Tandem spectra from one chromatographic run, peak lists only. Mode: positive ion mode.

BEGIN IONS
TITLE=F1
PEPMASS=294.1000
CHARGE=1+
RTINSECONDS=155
132.081 17
133.090 6
160.094 100
161.043 54
247.143 7
248.149 8
END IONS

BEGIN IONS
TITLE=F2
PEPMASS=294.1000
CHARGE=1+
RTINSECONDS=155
132.111 17
133.080 9
160.054 100
161.069 74
247.140 7
248.152 12
END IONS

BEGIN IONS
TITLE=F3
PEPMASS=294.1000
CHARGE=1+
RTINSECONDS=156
132.107 17
133.106 9
160.068 100
161.067 64
247.166 8
248.143 10
END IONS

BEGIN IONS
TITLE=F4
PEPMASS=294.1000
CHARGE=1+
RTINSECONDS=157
132.074 17
133.071 8
160.074 100
161.051 63
247.121 6
248.131 9
END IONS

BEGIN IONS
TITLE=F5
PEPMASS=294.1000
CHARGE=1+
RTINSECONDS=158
132.135 17
133.125 8
160.098 100
161.089 57
247.173 7
248.187 9
END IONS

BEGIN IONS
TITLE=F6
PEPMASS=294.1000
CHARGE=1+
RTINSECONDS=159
132.116 19
133.105 7
160.086 100
161.056 51
247.159 7
248.167 8
END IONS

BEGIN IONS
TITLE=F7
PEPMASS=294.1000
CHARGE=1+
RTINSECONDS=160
132.067 19
133.073 7
160.050 100
161.059 58
247.108 9
248.133 9
END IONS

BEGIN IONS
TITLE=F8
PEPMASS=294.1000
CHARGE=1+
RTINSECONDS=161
132.105 19
133.044 8
160.072 100
161.031 72
247.084 6
248.117 12
END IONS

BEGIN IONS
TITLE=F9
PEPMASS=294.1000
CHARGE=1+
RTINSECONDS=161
132.081 17
133.110 8
160.065 100
161.061 64
247.178 8
248.158 10
END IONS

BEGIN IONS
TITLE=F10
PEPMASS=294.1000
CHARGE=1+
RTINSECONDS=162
132.113 18
133.066 7
160.061 100
161.052 54
247.146 8
248.184 8
END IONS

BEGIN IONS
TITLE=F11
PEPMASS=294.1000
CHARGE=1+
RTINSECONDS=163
86.080 1
132.086 19
133.077 11
160.088 100
161.055 80
247.159 6
248.146 13
END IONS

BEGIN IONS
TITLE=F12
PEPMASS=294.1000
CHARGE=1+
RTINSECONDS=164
132.109 17
133.103 7
160.078 100
161.075 64
247.172 7
248.145 10
END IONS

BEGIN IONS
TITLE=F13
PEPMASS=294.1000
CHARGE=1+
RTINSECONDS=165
132.108 17
133.118 7
160.087 100
161.069 53
247.152 7
248.193 9
END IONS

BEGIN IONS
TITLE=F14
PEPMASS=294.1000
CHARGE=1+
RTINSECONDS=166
132.059 17
133.089 9
160.060 100
161.078 74
247.118 7
248.129 11
END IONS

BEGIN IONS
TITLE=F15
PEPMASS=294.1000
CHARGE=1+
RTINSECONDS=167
132.102 18
133.096 7
160.091 100
161.055 54
247.163 8
248.130 9
END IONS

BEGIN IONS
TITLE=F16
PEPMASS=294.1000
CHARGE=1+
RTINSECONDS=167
132.085 18
133.071 6
160.086 100
161.031 44
247.151 8
248.109 7
END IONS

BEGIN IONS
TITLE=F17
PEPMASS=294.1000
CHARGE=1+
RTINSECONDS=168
132.080 18
133.094 9
160.064 100
161.053 67
247.123 6
248.134 10
END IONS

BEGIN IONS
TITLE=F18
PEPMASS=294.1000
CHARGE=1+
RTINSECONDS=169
132.097 16
133.096 8
160.074 100
161.055 67
247.138 7
248.142 10
END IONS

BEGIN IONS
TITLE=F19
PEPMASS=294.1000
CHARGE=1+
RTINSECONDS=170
132.069 16
133.081 7
160.026 100
161.032 59
247.123 7
248.098 9
END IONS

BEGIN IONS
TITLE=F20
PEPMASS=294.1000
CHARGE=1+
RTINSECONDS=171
132.092 20
133.096 10
160.052 100
161.042 74
247.165 5
248.142 12
END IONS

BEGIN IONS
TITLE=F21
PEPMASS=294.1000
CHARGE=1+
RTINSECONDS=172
132.069 16
133.097 7
160.057 100
161.061 54
247.104 8
248.123 9
END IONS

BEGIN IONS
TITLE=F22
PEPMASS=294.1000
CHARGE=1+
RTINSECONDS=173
132.082 17
133.087 9
160.050 100
161.048 67
247.095 7
248.091 10
END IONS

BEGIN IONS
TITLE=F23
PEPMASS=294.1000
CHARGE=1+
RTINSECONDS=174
132.136 18
133.131 10
160.112 100
161.114 69
247.192 8
248.178 10
END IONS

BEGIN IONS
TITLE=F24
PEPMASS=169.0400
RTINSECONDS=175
98.114 1
99.109 1
126.073 11
127.126 1
137.069 1
141.035 100
142.091 4
151.108 8
152.043 34
153.149 1
END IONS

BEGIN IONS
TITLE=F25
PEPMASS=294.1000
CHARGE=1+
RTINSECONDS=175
132.099 19
133.089 10
160.083 100
161.050 72
247.095 7
248.165 11
END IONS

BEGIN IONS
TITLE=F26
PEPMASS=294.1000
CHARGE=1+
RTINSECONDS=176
132.093 17
133.076 5
160.060 100
161.046 47
247.102 8
248.149 7
END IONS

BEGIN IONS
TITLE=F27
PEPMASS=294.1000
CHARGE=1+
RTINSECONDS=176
132.077 17
133.102 7
160.065 100
161.090 53
247.162 8
248.109 8
END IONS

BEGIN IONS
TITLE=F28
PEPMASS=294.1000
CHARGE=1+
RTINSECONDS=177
132.089 18
133.103 9
160.086 100
161.073 67
247.144 7
248.165 10
END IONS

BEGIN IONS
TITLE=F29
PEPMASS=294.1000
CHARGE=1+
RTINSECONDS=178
132.097 19
133.120 11
160.126 100
161.095 75
247.183 6
248.184 13
END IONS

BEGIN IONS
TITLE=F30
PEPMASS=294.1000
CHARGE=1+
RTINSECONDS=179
132.100 19
133.061 9
160.066 100
161.048 72
247.148 6
248.148 11
END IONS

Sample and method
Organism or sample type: Homo sapiens
Mass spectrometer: LTQ Orbitrap Velos (Thermo Scientific)
Material: maternal plasma
Project: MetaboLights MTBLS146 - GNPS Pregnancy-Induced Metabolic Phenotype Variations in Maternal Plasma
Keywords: Homo sapiens
Repository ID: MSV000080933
